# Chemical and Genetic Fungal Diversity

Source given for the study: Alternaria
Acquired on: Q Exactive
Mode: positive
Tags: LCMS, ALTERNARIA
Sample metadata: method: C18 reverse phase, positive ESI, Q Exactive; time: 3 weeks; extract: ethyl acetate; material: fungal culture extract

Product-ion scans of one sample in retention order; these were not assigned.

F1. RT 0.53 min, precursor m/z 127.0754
53.0388 <54>
55.0544 <149>
57.0337 <273>
67.0542 <50>
69.0334 <28>
71.0491 <40>
79.0541 <179>
81.0334 <117>
81.0697 <999>
82.0651 <41>
82.0729 <52>
83.0489 <141>
84.0442 <41>
85.0282 <57>
85.0508 <46>
85.0646 <88>
99.0439 <43>
99.0803 <49>
100.0755 <21>
109.0282 <235>
109.0646 <259>
110.0236 <73>
110.0596 <33>
127.0725 <587>

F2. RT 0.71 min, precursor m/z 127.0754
53.0388 <33>
55.0545 <60>
57.0337 <242>
67.0542 <76>
69.0334 <39>
71.0127 <21>
71.0490 <45>
79.0541 <155>
81.0334 <96>
81.0697 <999>
82.0651 <50>
82.0729 <54>
83.0489 <85>
84.0442 <22>
85.0105 <26>
85.0282 <65>
85.0507 <55>
85.0646 <261>
99.0439 <59>
99.0802 <56>
100.0756 <26>
108.0441 <69>
109.0282 <149>
109.0646 <273>
109.1010 <23>
110.0598 <23>
127.0726 <625>

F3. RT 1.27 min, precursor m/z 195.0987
69.0454 <38>
98.0711 <31>
110.0599 <20>
112.0754 <27>
113.9634 <75>
126.1149 <40>
131.9740 <52>
135.0438 <87>
136.0390 <72>
140.0339 <22>
149.0594 <45>
150.0908 <35>
154.0494 <26>
159.0437 <23>
165.0679 <67>
165.0879 <999>
166.0910 <37>
167.0336 <24>
177.0540 <77>
178.0490 <48>
178.0857 <121>
195.0973 <24>

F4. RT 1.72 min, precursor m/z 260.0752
69.0335 <68>
113.0596 <23>
119.0851 <22>
151.0724 <235>
161.1321 <39>
165.0880 <999>
166.0922 <101>
169.0047 <28>
175.0750 <32>
177.0906 <222>
181.0830 <30>
187.0753 <75>
191.0694 <43>
195.0986 <612>
196.1024 <77>
203.0703 <91>
205.0857 <233>
215.0700 <51>
217.0854 <129>
219.0644 <114>
227.1247 <177>
231.0648 <233>
232.0681 <78>
233.0805 <58>
241.0457 <30>
242.1286 <26>
243.0648 <88>
260.0715 <570>

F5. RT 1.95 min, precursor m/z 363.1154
62.9877 <20>
69.0335 <22>
109.1012 <22>
118.9830 <18>
123.0436 <25>
259.0809 <21>
278.1465 <28>
280.9738 <25>
296.6961 <21>
299.0911 <29>
316.1619 <28>
317.1627 <31>
327.1945 <20>
344.1149 <41>
344.1568 <640>
345.1628 <177>
363.1154 <999>

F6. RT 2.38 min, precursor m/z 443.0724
95.0844 <8>
102.0910 <10>
119.9141 <8>
140.1099 <8>
224.0214 <14>
304.9691 <9>
335.0085 <64>
353.0187 <38>
395.0506 <33>
413.0632 <274>
414.0668 <19>
425.0786 <51>
443.0734 <999>

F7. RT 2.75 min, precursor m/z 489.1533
138.0224 <47>
156.0329 <79>
220.0638 <46>
236.0588 <242>
238.0745 <280>
254.0694 <763>
255.0726 <45>
256.0853 <51>
264.0535 <144>
272.0803 <21>
277.0854 <45>
282.0642 <999>
283.0665 <64>
300.0747 <355>
301.0783 <24>
305.0800 <101>
427.1526 <28>
471.1421 <57>
489.1533 <208>

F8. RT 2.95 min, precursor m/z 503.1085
109.0370 <21>
163.0474 <288>
165.0155 <23>
191.0293 <29>
219.0372 <141>
220.0449 <128>
221.0522 <33>
246.0364 <25>
259.0684 <276>
260.0718 <20>
277.0788 <999>
278.0819 <69>
287.0633 <45>
305.0736 <517>
306.0766 <37>
469.1212 <21>
503.1083 <156>

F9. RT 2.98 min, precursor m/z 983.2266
163.0473 <210>
191.0294 <24>
219.0371 <122>
220.0448 <108>
221.0525 <27>
246.0365 <23>
259.0683 <243>
277.0787 <999>
278.0819 <45>
287.0632 <37>
305.0734 <769>
306.0765 <37>
469.1204 <23>
503.1080 <842>
504.1114 <74>

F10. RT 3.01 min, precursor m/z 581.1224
84.0807 <22>
163.0475 <175>
165.0156 <33>
189.0521 <49>
219.0374 <91>
220.0450 <57>
235.0396 <157>
246.0609 <22>
259.0686 <92>
270.0739 <23>
287.0634 <50>
302.0449 <36>
305.0737 <999>
306.0773 <82>
309.0840 <30>
313.0779 <29>
317.0684 <38>
327.0949 <113>
329.1096 <56>
375.0976 <145>
469.1215 <51>
471.1372 <34>
517.1242 <126>
518.1275 <20>

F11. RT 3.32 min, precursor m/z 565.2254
134.0962 <33>
138.0523 <70>
156.0780 <45>
185.0315 <7>
202.0837 <8>
203.0423 <148>
204.0454 <6>
229.0818 <6>
240.0839 <10>
281.1253 <6>
299.1367 <7>
302.1255 <10>
311.1204 <20>
312.1274 <12>
313.1353 <8>
346.1151 <156>
347.1178 <12>
364.1257 <85>
365.1296 <8>
403.1824 <36>
433.1836 <7>
461.1784 <165>
462.1810 <20>
565.2250 <999>

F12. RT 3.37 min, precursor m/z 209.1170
55.0544 <180>
67.0542 <336>
71.0491 <302>
79.0541 <183>
81.0697 <499>
83.0490 <270>
85.0646 <226>
93.0697 <295>
95.0490 <999>
95.0854 <165>
99.0439 <364>
105.0697 <175>
107.0853 <416>
109.0646 <247>
119.0854 <249>
121.1009 <711>
125.0959 <212>
131.0854 <172>
135.1166 <169>
145.1009 <390>
149.0959 <332>
163.1113 <644>
167.0699 <176>
190.1588 <182>
191.0701 <168>
191.1056 <434>
191.1429 <174>
209.1153 <693>
